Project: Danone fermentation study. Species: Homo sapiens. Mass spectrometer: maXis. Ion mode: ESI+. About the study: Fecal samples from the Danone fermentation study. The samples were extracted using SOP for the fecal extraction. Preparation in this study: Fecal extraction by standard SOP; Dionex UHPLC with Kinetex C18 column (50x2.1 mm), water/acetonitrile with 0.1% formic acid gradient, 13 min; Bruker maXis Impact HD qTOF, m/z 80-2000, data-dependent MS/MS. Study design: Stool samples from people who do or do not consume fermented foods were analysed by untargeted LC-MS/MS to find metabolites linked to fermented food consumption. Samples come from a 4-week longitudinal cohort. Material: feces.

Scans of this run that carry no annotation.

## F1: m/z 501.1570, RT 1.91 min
strong (>30%): 501.1613
medium (5-30%): 110.0597 137.0607 165.0561 185.0790 198.0286 234.1208 267.0649 294.1065 295.0885 317.0888 342.1069 352.1117 369.1212 451.3931
weak (<5%): 100.1185 105.0307 158.8981 203.0558 253.0336 273.0365 465.1928

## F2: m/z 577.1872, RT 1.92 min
strong (>30%): 337.1063 365.1354 366.1319 369.1178 370.1206
medium (5-30%): 149.0681 185.0763 199.1180 200.0119 227.1299 233.0774 234.1127 237.0751 252.0652 261.1115 288.0934 357.0254 357.1291 383.6747 387.1281 387.2571 407.0836

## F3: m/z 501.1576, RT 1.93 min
strong (>30%): 501.1600
medium (5-30%): 180.9859 185.0821 241.1453 329.1479 368.1147 370.1785 377.4008 499.2477
weak (<5%): 127.0426 149.0593 180.0803 210.1058 283.1126 285.1661 286.1870 289.1026 303.1249 307.1177 369.1248 385.1402 499.2071

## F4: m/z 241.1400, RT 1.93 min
strong (>30%): 241.1389
medium (5-30%): 85.0283 97.0162 98.0334 102.0902 110.0669 118.0624 120.0785 136.0847 153.0493 162.1299 178.1197 191.0211 193.1387 195.0867 198.1486 204.1562 206.1263 209.0347 219.0342 222.0076 222.1198

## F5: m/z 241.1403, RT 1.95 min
strong (>30%): 241.1401
medium (5-30%): 98.9627 99.0451 101.0614 124.9902 125.0602 127.0799 133.0967 134.1015 154.1200 158.0102 161.0293 175.0819 181.0586 189.0955 196.1736 207.1397 222.0693 225.1470 225.1858 230.0574 237.0282

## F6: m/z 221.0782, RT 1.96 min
strong (>30%): 221.0797
medium (5-30%): 122.0414 170.1764 176.0248 185.0710
weak (<5%): 90.9749 105.0353 139.1099 160.9928 168.0407 168.8825 188.9758 191.0894 200.0631 208.9872 210.0693 215.0191

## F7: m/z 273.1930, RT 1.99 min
strong (>30%): 273.1906
medium (5-30%): 95.0853 99.0800 111.0790 116.0713 123.0429 137.0769 149.0621 158.0654 158.0919 174.0469 175.1208 208.2395 213.1080 214.1440 219.1390 223.1475 239.0597 251.7680 253.0826 255.1634 257.1393

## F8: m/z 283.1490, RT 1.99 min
strong (>30%): 283.1510
medium (5-30%): 96.0435 99.0455 134.1002 140.0849 153.0929 166.0859 185.0740 207.1021 215.0161 229.0948 239.1130 246.9622 250.0651 253.0951 263.0217 265.2619 266.1759 267.0613 267.1357 272.0319 281.1322

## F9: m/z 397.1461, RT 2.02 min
strong (>30%): 209.0773 397.1451
medium (5-30%): 112.0520 167.0710 178.0569 207.0581 215.0669 215.1428 234.0823 235.0951 247.0965 251.1256 252.0878 255.0633 274.0969 285.0826 331.1832 335.1080 339.0461 377.2654 379.1791 395.1999

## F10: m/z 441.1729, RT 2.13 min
strong (>30%): 441.1719
medium (5-30%): 85.0288 109.0261 132.0462 233.0804 251.1259 291.1219 307.1227 355.1262 380.0950 397.2081
weak (<5%): 116.0712 123.0425 130.0666 203.1361 218.0769 240.0685 277.0517 349.1228 400.2222 425.1025 428.1217

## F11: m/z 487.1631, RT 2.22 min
strong (>30%): 209.0772 301.0725
medium (5-30%): 210.0754 225.0497 241.1419 269.1353 302.0733 303.0694
weak (<5%): 173.0740 180.0538 204.1143 251.1107 257.1280 267.1640 269.1777 270.1732 279.1222 300.7780 389.1823 484.1885 485.1776 485.2338

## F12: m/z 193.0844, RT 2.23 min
strong (>30%): 133.0653 146.0598 174.0540 193.0836
medium (5-30%): 77.0825 99.0460 106.0730 107.0511 118.0484 121.0447 128.0527 133.1000 134.0663 147.0462 147.0650 148.0874 150.0815 155.0599 175.0675 177.0868 181.0702 191.0285

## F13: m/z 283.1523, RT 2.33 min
strong (>30%): 283.1516
medium (5-30%): 265.1377 281.1338
weak (<5%): 99.0416 105.0347 121.1032 127.0785 130.0544 150.0670 177.0986 177.1257 179.0059 189.0854 199.0808 206.1169 207.0478 208.1133 230.1581 243.1495 255.9609 260.1405 266.1440

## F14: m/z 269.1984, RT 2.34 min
strong (>30%): 112.0871 269.1979
medium (5-30%): 81.0697 84.9613 111.0335 120.0745 136.1180 149.0657 161.1337 165.0518 165.1442 182.0628 184.0568 195.0623 218.0080 227.0555 240.1162 251.1675 253.1060 261.2632 264.8258 267.1634

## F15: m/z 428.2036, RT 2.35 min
strong (>30%): 184.0719 428.2025
medium (5-30%): 105.0312 125.0006 125.1042 147.0089 176.1111 179.0243 180.0936 181.0815 215.1337 242.0841 268.0682 271.0871 299.0933 304.1013 322.1843 335.1095 342.2184 385.2550 397.1476 426.2451

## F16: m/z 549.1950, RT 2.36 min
strong (>30%): 337.1055 549.1942
medium (5-30%): 189.0547 215.9546 233.0755 237.1021 281.1359 283.0848 296.1942 307.1134 323.1418 338.1048 352.1165 365.1420 387.1458 547.2472
weak (<5%): 165.0916 227.0885 265.1103 307.1574 388.1490 428.1876

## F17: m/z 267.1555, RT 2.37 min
strong (>30%): 267.1546
weak (<5%): 81.0694 86.0961 99.0366 99.0533 110.0619 112.0870 121.0625 121.0923 125.0985 126.0899 166.0588 187.0872 197.0141 204.1329 207.0998 207.1512 209.1194 215.9369 233.0513 249.1463 265.1402

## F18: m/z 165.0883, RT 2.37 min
strong (>30%): 165.0900
medium (5-30%): 85.0996 106.0375 109.0426 117.0702 122.0879 123.0437 126.0895 132.0605 133.0605 147.0429 147.1175 148.0257 160.0352
weak (<5%): 84.9588 105.0334 121.1021

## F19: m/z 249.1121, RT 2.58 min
strong (>30%): 249.1132
medium (5-30%): 115.0530 129.0676 139.0223 141.0708 151.0731 154.9755 155.0609 159.0794 167.1404 169.0878 185.0715 187.0736 189.0880 197.0132 204.0810 205.0896 205.1131 214.1575 215.0286 219.1011 224.1034

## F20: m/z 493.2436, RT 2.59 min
strong (>30%): 493.2473
medium (5-30%): 150.1209 151.0474 160.0736 165.0872 189.0874 193.0811 201.0455 211.0989 213.1619 251.1284 260.1029 267.1600 311.1337 323.2005 337.1077 352.1996 369.1071 369.2288 387.2150 405.2163 475.2278

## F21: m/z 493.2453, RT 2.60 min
strong (>30%): 267.1598 493.2460
medium (5-30%): 116.0728 151.0431 185.0777 208.1258 229.1038 247.1049 249.1148 265.1432 267.0543 281.1329 295.1499 325.1985 337.0991 351.1935 369.2053 435.2199 470.1676 475.2337 477.2612 491.1984

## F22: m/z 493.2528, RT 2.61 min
strong (>30%): 267.1600 281.1372 491.2270 493.2514
medium (5-30%): 127.0370 145.0460 153.1282 178.0725 185.0935 195.0802 223.0573 230.1516 237.1273 249.0773 251.1274 263.1313 265.0986 265.1479 337.1047 347.1262 473.2175 490.1866

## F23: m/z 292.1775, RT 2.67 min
strong (>30%): 136.0610 292.1744
medium (5-30%): 121.0982 123.0450 123.1170 131.0072 135.0735 139.1098 155.0593 174.0436 187.0791 191.1463 193.1424 199.0944 210.0612 215.1307 223.0503 229.9189 236.1521 248.1664 275.1373 276.1324

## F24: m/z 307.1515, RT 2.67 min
strong (>30%): 307.1489
medium (5-30%): 125.0572 136.0748 144.0640 144.0931 152.0565 167.0683 183.1019 187.0703 205.1534 226.9693 265.1592 267.1485 273.0795 288.1676 289.1395 290.1744 291.1505 299.1662 305.1375 305.2103
weak (<5%): 162.0092

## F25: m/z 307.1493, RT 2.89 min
strong (>30%): 307.1503
medium (5-30%): 149.0617 153.0407 289.1441 305.1366
weak (<5%): 105.0333 113.0666 121.0976 124.9723 126.0906 127.1128 136.0715 151.1128 167.0717 181.0835 189.0547 192.8402 235.1159 243.0669 251.2074 263.0860 287.0877

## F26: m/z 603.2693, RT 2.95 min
strong (>30%): 245.0696 263.0803 415.1642
medium (5-30%): 227.0583 416.1671 417.1662 433.1745
weak (<5%): 181.0492 189.0431 209.0490 228.0626 246.0740 264.0821 281.0906

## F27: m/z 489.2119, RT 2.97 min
strong (>30%): 453.1921 471.2038 489.2127
medium (5-30%): 149.0582 163.0773 165.0879 167.0822 169.1028 171.0814 189.0565 215.1062 243.1002 255.0986 277.1183 319.1743 353.1704 383.1829 393.1777 397.1945 411.1801 425.1923 429.1873

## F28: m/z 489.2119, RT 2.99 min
strong (>30%): 171.1204 411.1794 453.1934 489.2188
medium (5-30%): 187.1115 193.0968 197.0943 199.1128 201.0848 211.1059 215.1035 216.1121 243.1021 263.1376 309.1383 321.1163 321.1826 471.1606 471.2053 472.2115 486.2742 487.2230

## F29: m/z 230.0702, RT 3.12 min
strong (>30%): 105.0337 215.0220 230.0707
medium (5-30%): 106.0372 149.0605 150.0619 160.9915 179.0017 197.0120 207.0532 225.0639
weak (<5%): 77.0375 100.9910 117.0012 145.0197 161.9964 163.0267 181.0377 198.0175 212.0985 216.0249 226.0672

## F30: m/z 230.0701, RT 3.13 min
strong (>30%): 105.0335 197.0120 215.0222 230.0706
medium (5-30%): 106.0377 149.0598 150.0630 160.9906 163.0274 179.0013 181.0369 207.0563 225.0660
weak (<5%): 77.0383 95.0482 100.9891 119.0019 145.0164 198.0170 212.0950 216.0258 223.0277

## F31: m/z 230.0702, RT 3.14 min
strong (>30%): 105.0335 197.0112 215.0228 230.0704
medium (5-30%): 149.0600 150.0634 160.9904 163.0279 179.0014 207.0518 225.0653
weak (<5%): 77.0385 95.0504 106.0376 117.0011 119.0013 145.0180 181.0399 212.1022 214.9918 216.0255 217.0299

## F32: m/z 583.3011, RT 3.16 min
strong (>30%): 583.3009
medium (5-30%): 223.1162 223.1468 502.2560 520.2748 521.2656 537.2997 538.2977 565.2970
weak (<5%): 160.1116 163.0670 193.1244 197.0143 246.0766 257.1484 267.1557 337.1096 384.1118 539.3075 552.2220 580.3392 581.3737

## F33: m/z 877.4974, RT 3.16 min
strong (>30%): 877.4979
medium (5-30%): 873.5411
weak (<5%): 89.0599 163.0822 177.1226 185.0802 231.0705 246.1832 249.1085 285.1031 301.1387 398.1953 399.1430 399.1718 400.1791 401.1795 403.1858 499.2296 705.4272 725.2997 874.5335 875.3635

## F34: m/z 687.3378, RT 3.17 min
strong (>30%): 149.0596 211.0960 459.2361 477.2473 478.2500
medium (5-30%): 105.0326 150.0638 303.1563 361.2018 417.2265 460.2375 495.2614
weak (<5%): 139.0747 171.1169 183.1148 212.0995 213.1629 245.1522 273.1836 399.2163 461.2480 477.1816

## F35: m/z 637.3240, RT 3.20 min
strong (>30%): 343.1648 344.1723 637.3245
medium (5-30%): 271.1436 285.1617 345.1762 469.2615 512.2405
weak (<5%): 211.1221 253.1376 269.1285 272.1386 283.1458 284.1518 321.1744 329.1474 337.1065 346.1791 468.2460 470.2634 513.2393 635.3108

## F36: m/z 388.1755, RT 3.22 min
strong (>30%): 133.0652 177.0551 250.1058 282.0826 370.1612 388.1717
medium (5-30%): 105.0331 134.0691 157.0863 167.0701 179.0083 179.0719 205.0551 230.0723 233.0811 238.1065 252.1166 295.0949 297.1021 312.1579 313.0583 346.1390

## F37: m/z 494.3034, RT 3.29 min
strong (>30%): 89.0605 133.0847 177.1100 474.3573 475.3617
medium (5-30%): 80.0533 90.0645 124.0780 128.0694 155.0985 181.1246 199.1278 221.1369 233.0778 243.1514 309.1831 475.2285 476.3539 477.2490 491.2681 491.3365 492.3775

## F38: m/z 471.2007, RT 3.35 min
strong (>30%): 471.2007
medium (5-30%): 195.1144 206.1107 215.1059 225.1109 233.0779 237.0903 243.1050 244.1071 261.1104 261.1420 277.1149 323.1587 365.1719 381.1775 411.1836 412.1883 453.1984 454.2013 468.2632 469.2330 469.2727

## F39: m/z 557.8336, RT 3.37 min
strong (>30%): 89.0584 133.0848 177.1142 549.3234 549.8231
medium (5-30%): 144.0794 188.1021 210.1168 214.1194 221.1435 232.1401 247.0933 277.0939 349.1839 351.1841 353.1919 433.1519 546.8458 555.1926 555.2930 555.3434 556.3044

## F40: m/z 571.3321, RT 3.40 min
strong (>30%): 87.0450 89.0600 133.0869 177.1133 184.0716 188.1012 365.1361
medium (5-30%): 80.0553 144.0781 166.0889 199.1292 210.1097 221.1402 232.1315 243.1479 254.1426 276.1598 337.1013 568.3178 568.8547 569.2946 569.3665

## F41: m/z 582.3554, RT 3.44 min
strong (>30%): 89.0584 133.0862 177.1132 267.1529 337.1062 582.3635
medium (5-30%): 80.0544 87.0425 90.0621 124.0850 131.0712 137.0589 175.0975 199.1262 221.1387 243.1521 254.1458 265.1635 268.1564 338.1096 397.2264 579.3527

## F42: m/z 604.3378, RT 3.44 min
strong (>30%): 604.3351
medium (5-30%): 89.0579 133.0812 166.0896 177.1178 188.1034 221.1378 232.1274 254.1337 289.1060 337.1025 338.1114 365.1361 404.1492 593.3530 593.8419 601.3269 601.8507 602.3184 602.3544
weak (<5%): 601.2244 602.2629

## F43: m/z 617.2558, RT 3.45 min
strong (>30%): 617.2595
medium (5-30%): 133.0856 210.1199 337.1114
weak (<5%): 89.0579 134.0929 167.0683 177.1108 184.0806 221.1435 241.1269 254.1394 274.0567 313.1095 365.1386 405.2096 571.2821 614.2320 615.2112 615.2450 615.2956 615.3472

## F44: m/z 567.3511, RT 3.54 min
strong (>30%): 567.3531
medium (5-30%): 157.0966 167.0821 185.0908 224.1041 242.1144 327.2002 328.2045 337.1036 338.1135 355.1944 454.2647 539.3533 564.3580 565.2509 565.2955 565.3404
weak (<5%): 243.1247 426.2729 440.2927 455.2744 564.3226

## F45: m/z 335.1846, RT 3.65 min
strong (>30%): 335.1808
medium (5-30%): 150.0616
weak (<5%): 116.0595 120.0827 123.0488 143.1053 145.1015 149.0585 163.1126 164.0692 185.1393 188.7924 207.1296 208.0982 227.1123 237.1128 245.0469 249.1462 273.0980 303.1622 307.1620 333.1505

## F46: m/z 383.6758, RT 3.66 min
strong (>30%): 383.6758
medium (5-30%): 368.6742 374.6723 375.1684 375.6666 381.2215
weak (<5%): 107.0475 123.0403 133.0999 163.1166 194.1132 211.1464 215.0637 217.0947 288.1480 304.1359 313.1331 319.1429 346.1641 347.2209 369.1808 370.1829

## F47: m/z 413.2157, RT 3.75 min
strong (>30%): 411.1644 413.2152
medium (5-30%): 135.0789 149.0544 149.0963 158.0663 165.0995 184.0822 205.0857 211.1010 211.1351 227.1211 243.0703 251.1658 255.1229 291.1156 295.2280 361.2234 365.1673 377.1417 411.2003 411.2358

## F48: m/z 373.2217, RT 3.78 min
strong (>30%): 373.2231
medium (5-30%): 93.0698 111.0807 119.0860 125.0987 139.1124 149.0587 165.1304 175.1008 181.0930 209.1211 213.1138 215.0211 219.0574 221.0691 267.0908 290.1398 305.1320 353.2522 355.2184 371.1493 371.1807

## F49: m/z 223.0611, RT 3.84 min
strong (>30%): 163.0389 205.0488 223.0619
medium (5-30%): 87.0453 135.0428 149.0578 164.0432 177.0524 204.1371 205.1490
weak (<5%): 89.0630 125.0951 135.0914 149.0206 153.9505 162.0893 181.0829 200.0897 204.9265 205.1217 212.1013 213.1106

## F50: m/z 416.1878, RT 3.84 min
strong (>30%): 149.0578 244.0331 414.3369
medium (5-30%): 85.0654 89.0588 125.0671 126.0589 137.0526 151.0759 153.0940 165.0943 193.1176 194.1348 211.0958 245.0411 246.0390 265.1088 293.0969 353.1959 379.2401 414.1455 414.2272

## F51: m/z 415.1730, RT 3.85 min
strong (>30%): 244.0371 415.1723
medium (5-30%): 83.0802 99.0424 133.1012 149.0625 150.0644 153.0952 185.1302 189.0782 193.0540 193.1198 329.0917 342.1744 377.2289 413.2182
weak (<5%): 161.0938 175.0770 211.1286 213.1633 233.1018 397.2359

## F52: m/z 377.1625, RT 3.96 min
strong (>30%): 258.1021
medium (5-30%): 179.0011 197.0119 215.0225 259.1039 295.0844
weak (<5%): 105.0338 145.0706 160.9907 191.0584 197.0839 206.0891 209.0678 216.0271 277.0754 296.0890 313.0965

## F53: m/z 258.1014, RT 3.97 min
strong (>30%): 197.0126 215.0226 258.1021
medium (5-30%): 105.0336 117.0896 160.9914 163.0744 164.0765 179.0031 191.0604 197.0844 206.0871 209.0666 240.1300
weak (<5%): 106.0368 145.0717 155.0769 166.0835 207.0576 216.0295 239.1288 255.0551

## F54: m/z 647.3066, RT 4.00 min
strong (>30%): 337.1028 615.2883 647.3066
medium (5-30%): 138.0880 149.0591 150.0609 163.0775 227.1404 267.1225 277.2136 295.2284 338.1194 346.1988 407.2004 411.1668 432.1908 450.2016 490.1996 492.2158 493.2124 598.2782 645.3511

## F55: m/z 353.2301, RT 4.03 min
strong (>30%): 353.2312
medium (5-30%): 305.1303 351.2227
weak (<5%): 81.0713 123.1163 137.1314 149.0941 153.0859 154.1233 167.0328 178.1205 184.0900 215.1358 257.1014 261.0991 272.2129 297.1548 315.1898 317.2054 324.1403 335.2240 351.2752

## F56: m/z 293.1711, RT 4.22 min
strong (>30%): 235.1309 293.1740
medium (5-30%): 95.0475 104.0661 109.0992 123.0419 123.1197 127.0731 141.0707 153.0888 165.0835 175.1021 177.0912 177.1301 178.0567 217.1493 224.9507 237.0759 275.1963 277.2195 285.7021 291.1577

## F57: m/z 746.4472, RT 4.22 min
strong (>30%): 746.4471
medium (5-30%): 126.0898 163.0755 202.2161 213.1112 259.0798 296.0912 303.2299 331.1291 337.1023 379.2011 419.1019 419.2410 433.2353 441.0928 446.3055 496.2817 509.2702 621.3607 743.3318 744.3210 744.4134

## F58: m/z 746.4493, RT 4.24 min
strong (>30%): 123.0478 205.0903 227.1234 231.0543 293.1671 314.1007 337.1032 337.2012 342.1064 352.2304 420.1371 421.2480 433.2154 434.2658 451.0595 476.6820 479.1245 489.2807 506.2475 621.3715 622.3816 743.4270

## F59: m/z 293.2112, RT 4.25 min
strong (>30%): 293.2128
medium (5-30%): 91.0529 93.0715 95.0504 99.0771 107.0496 109.1025 127.1097 149.1270 155.1030 163.1498 168.1357 183.0999 189.1124 205.1210 215.0254 231.1150 257.1876 273.2231 275.1558 275.2002 291.1587

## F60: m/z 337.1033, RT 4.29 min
strong (>30%): 337.1045
weak (<5%): 99.0444 149.0578 151.0765 201.0957 206.0911 226.1561 335.1222 335.1831

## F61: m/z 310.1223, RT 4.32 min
strong (>30%): 100.0215 116.0159 166.9558 310.1232
medium (5-30%): 118.0310 139.1109 155.1088 184.9675 198.0001 223.0182 254.0583 275.2013 293.2111 308.1867
weak (<5%): 97.1003 123.0789 166.9317 177.1226 179.1024 195.1102 289.1853 291.1956

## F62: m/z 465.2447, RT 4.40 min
strong (>30%): 249.1074 463.2665 465.2441
medium (5-30%): 81.0680 97.0912 109.0986 115.0750 149.0570 163.1103 176.0797 197.0894 233.1152 245.1465 250.1822 257.0797 259.1698 261.1039 304.1490 331.2300 450.1910 462.2598 463.3582

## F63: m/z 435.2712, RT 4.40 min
strong (>30%): 435.2698
medium (5-30%): 153.1276 433.2195 433.2583
weak (<5%): 95.0507 109.1018 133.0934 141.0646 163.1495 216.0148 234.0876 245.1353 321.2425 379.2954 391.2484 394.1867 394.9028 399.2401 406.1393 419.2342 433.1635 433.3209
